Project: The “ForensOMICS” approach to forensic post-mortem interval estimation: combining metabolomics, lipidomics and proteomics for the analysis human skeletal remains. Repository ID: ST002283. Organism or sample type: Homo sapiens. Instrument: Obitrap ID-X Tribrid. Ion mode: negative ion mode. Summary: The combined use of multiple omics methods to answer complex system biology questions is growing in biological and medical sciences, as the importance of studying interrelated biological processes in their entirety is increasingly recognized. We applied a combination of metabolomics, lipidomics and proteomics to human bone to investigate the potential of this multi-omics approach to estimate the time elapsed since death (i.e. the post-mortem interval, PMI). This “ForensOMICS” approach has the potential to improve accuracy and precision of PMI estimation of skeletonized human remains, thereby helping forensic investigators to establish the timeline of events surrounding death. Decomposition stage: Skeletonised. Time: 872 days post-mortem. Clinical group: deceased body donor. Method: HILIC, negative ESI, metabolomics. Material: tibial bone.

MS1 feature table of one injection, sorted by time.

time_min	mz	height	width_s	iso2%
7.91	823.416	4.7e4	8	84
7.92	651.558	1.9e5	5	38
7.92	678.576	1.7e5	5	-
7.92	767.464	1.3e5	10	-
7.92	356.279	1.1e5	5	-
7.92	835.451	8.2e4	9	-
7.92	751.414	5.7e4	8	-
7.93	829.434	2.0e5	10	-
7.93	604.456	1.8e5	5	-
7.93	897.421	9.6e4	5	-
7.93	531.440	4.7e4	5	-
7.94	759.575	4.9e4	8	-
7.94	903.438	4.9e4	12	-
7.94	965.408	4.5e4	9	-
7.94	966.412	4.4e4	4	-
7.96	841.640	1.3e5	6	18
7.97	1124.727	5.5e4	5	-
7.97	819.620	4.4e4	5	-
7.98	445.258	1.0e5	43	-
7.98	816.628	4.5e4	7	-
7.99	635.524	5.8e4	8	-
8.00	589.518	2.2e5	5	11
8.00	586.495	2.0e5	5	40
8.00	815.626	9.2e4	5	-
8.00	614.517	5.8e4	4	-
8.00	710.501	5.6e4	5	-
8.00	607.456	4.8e4	6	-
8.01	1103.028	1.7e5	4	28
8.01	678.533	8.9e4	5	-
8.01	471.382	7.0e4	4	-
8.01	747.427	5.5e4	24	-
8.02	623.535	2.1e5	5	8
8.02	650.501	6.4e4	6	-
8.02	538.517	6.2e4	5	-
8.02	597.501	5.2e4	6	-
8.03	1114.020	1.3e5	3	52
8.03	750.590	6.2e4	5	-
8.04	581.524	1.3e5	5	-
8.04	618.444	8.6e4	5	99
8.04	466.301	5.9e4	64	-
8.04	696.506	4.6e4	5	-
8.05	591.461	1.1e5	5	-
8.05	517.298	7.8e4	18	-
8.06	509.350	1.0e5	64	-
8.06	608.452	6.8e4	5	-
8.06	628.550	5.5e4	7	-
8.06	571.495	5.0e4	5	-
8.07	581.432	1.4e5	5	37
8.07	552.498	9.0e4	5	-
8.07	705.438	5.0e4	4	-
8.08	483.326	1.5e5	60	-
8.08	442.892	5.6e4	17	-
8.08	542.469	4.6e4	5	-
8.09	508.348	2.7e5	64	-
8.09	877.551	6.4e4	16	-
8.09	654.565	4.7e4	8	-
8.10	605.334	4.8e4	20	-
8.11	384.933	1.5e5	62	-
8.11	640.837	5.1e4	14	-
8.12	801.658	1.8e5	26	-
8.12	498.914	5.1e4	23	-
8.13	1191.276	1.0e5	4	51
8.13	1163.257	9.5e4	5	-
8.13	943.718	9.2e4	7	20
8.13	1190.275	7.1e4	4	-
8.13	724.516	6.9e4	5	-
8.13	588.895	5.9e4	22	-
8.13	772.374	5.9e4	18	-
8.13	844.413	4.5e4	12	-
8.14	650.866	7.5e4	20	-
8.15	635.532	1.3e5	5	-
8.15	720.408	9.5e4	60	-
8.15	630.444	6.2e4	4	92
8.15	519.476	6.1e4	5	-
8.15	798.424	5.4e4	57	-
8.16	664.511	2.5e5	5	8
8.16	520.908	8.3e4	21	-
8.17	705.601	5.5e4	6	-
8.17	849.715	5.1e4	16	-
8.18	551.502	1.4e5	6	-
8.18	452.921	1.4e5	23	-
8.18	626.534	6.6e4	5	-
8.18	706.600	6.1e4	8	-
8.18	690.533	4.9e4	6	-
8.19	1030.662	9.2e4	5	-
8.19	863.695	5.7e4	8	-
8.19	952.646	4.9e4	5	-
8.19	922.679	4.6e4	5	-
8.21	698.501	3.3e5	5	20
8.21	652.511	2.4e5	5	-
8.21	623.537	1.1e5	6	-
8.21	484.328	5.4e4	34	-
8.21	538.518	5.0e4	4	-
8.22	609.344	8.9e4	6	-
8.23	1082.693	8.4e4	4	33
8.23	599.318	5.7e4	4	-
8.24	563.339	1.5e5	6	18
8.24	612.511	6.4e4	7	-
8.25	622.539	1.1e5	7	-
8.25	859.734	8.6e4	11	-
8.25	737.591	5.8e4	4	-
8.25	1004.676	5.7e4	4	-
8.26	757.558	6.6e4	6	-
8.26	1006.696	4.6e4	7	-
8.28	988.690	2.2e5	6	22
8.29	827.674	3.2e5	13	-
8.29	643.374	7.0e4	69	-
8.29	895.659	5.2e4	8	-
8.29	1075.575	5.0e4	5	-
8.29	929.571	4.5e4	5	-
8.30	731.439	3.2e5	67	-
8.30	939.600	2.7e5	5	18
8.30	659.400	2.0e5	67	-
8.30	627.530	1.6e5	8	-
8.30	933.583	1.6e5	5	-
8.30	793.597	1.5e5	5	-
8.30	743.601	9.6e4	5	-
8.30	1001.569	8.1e4	6	24
8.30	861.583	6.9e4	5	48
8.30	1069.557	6.4e4	5	-
8.31	530.368	1.5e5	32	-
8.31	1007.587	1.0e5	5	-
8.31	416.282	8.5e4	22	-
8.31	689.392	6.2e4	33	-
8.31	917.605	4.5e4	6	-
8.31	889.710	1.3e5	6	-
8.31	577.518	1.3e5	6	-
8.32	733.438	5.3e4	32	-
8.33	616.350	2.1e5	80	-
8.33	845.629	1.5e5	6	-
8.33	1053.599	9.0e4	6	24
8.33	795.633	8.3e4	5	-
8.33	644.379	7.0e4	17	-
8.33	519.389	6.5e4	99	-
8.33	1121.587	6.1e4	6	-
8.33	914.614	4.7e4	10	-
8.34	991.630	2.4e5	6	23
8.34	985.612	1.5e5	5	17
8.34	1059.617	9.3e4	6	20
8.34	694.633	7.6e4	5	-
8.36	847.650	1.6e5	5	-
8.36	846.631	1.1e5	7	-
8.36	617.353	9.1e4	79	-
8.36	913.611	8.7e4	7	-
8.37	1033.602	7.9e4	5	-
8.37	1027.585	7.5e4	6	-
8.37	820.616	6.0e4	10	-
8.37	887.598	5.4e4	5	-
8.38	965.615	2.0e5	5	12
8.38	769.616	6.8e4	4	44
8.39	959.598	1.0e5	6	26
8.39	723.590	5.3e4	10	-
8.40	819.612	9.7e4	7	-
8.43	693.577	4.7e4	5	-
8.44	964.690	6.7e4	5	-
8.45	588.510	2.0e5	5	-
8.45	615.530	1.2e5	5	-
8.45	568.529	7.8e4	5	-
8.45	590.509	6.5e4	4	-
8.46	559.345	2.5e5	59	13
8.46	759.574	7.9e4	8	-
8.46	412.121	5.5e4	44	-
8.46	498.846	4.5e4	16	-
8.47	394.261	1.6e5	46	-
8.47	439.282	1.0e5	36	-
8.48	757.557	6.3e4	8	-
8.48	588.895	6.1e4	30	-
8.49	736.553	6.7e4	13	-
8.50	1034.732	1.7e5	6	23
8.50	582.878	1.2e5	35	-
8.50	760.572	1.1e5	12	-
8.50	430.926	6.6e4	37	-
8.50	374.905	5.4e4	60	-
8.51	733.552	2.5e5	12	37
8.51	745.587	2.4e5	13	-
8.51	482.331	1.3e5	59	-
8.51	644.849	9.1e4	36	-
8.51	877.740	8.9e4	9	-
8.51	857.556	5.2e4	7	-
8.51	1002.706	1.4e5	4	28
8.51	584.516	1.1e5	4	36
8.51	504.863	7.9e4	32	-
8.51	455.248	5.3e4	43	-
8.51	712.836	5.2e4	33	-
8.51	708.524	5.1e4	6	-
8.52	594.545	2.8e5	5	9
8.52	832.658	9.2e4	6	-
8.52	741.565	7.2e4	9	-
8.52	572.850	5.6e4	32	-
8.52	790.595	4.6e4	6	-
8.53	514.891	2.0e5	36	-
8.53	1008.716	7.4e4	6	-
8.54	800.623	2.4e5	5	19
8.54	492.897	7.9e4	38	-
8.54	892.729	7.6e4	7	-
8.54	654.567	4.5e4	4	-
8.55	674.462	2.2e5	5	13
8.55	644.460	1.4e5	5	97
8.55	564.533	1.2e5	6	-
8.55	623.517	1.0e5	5	-
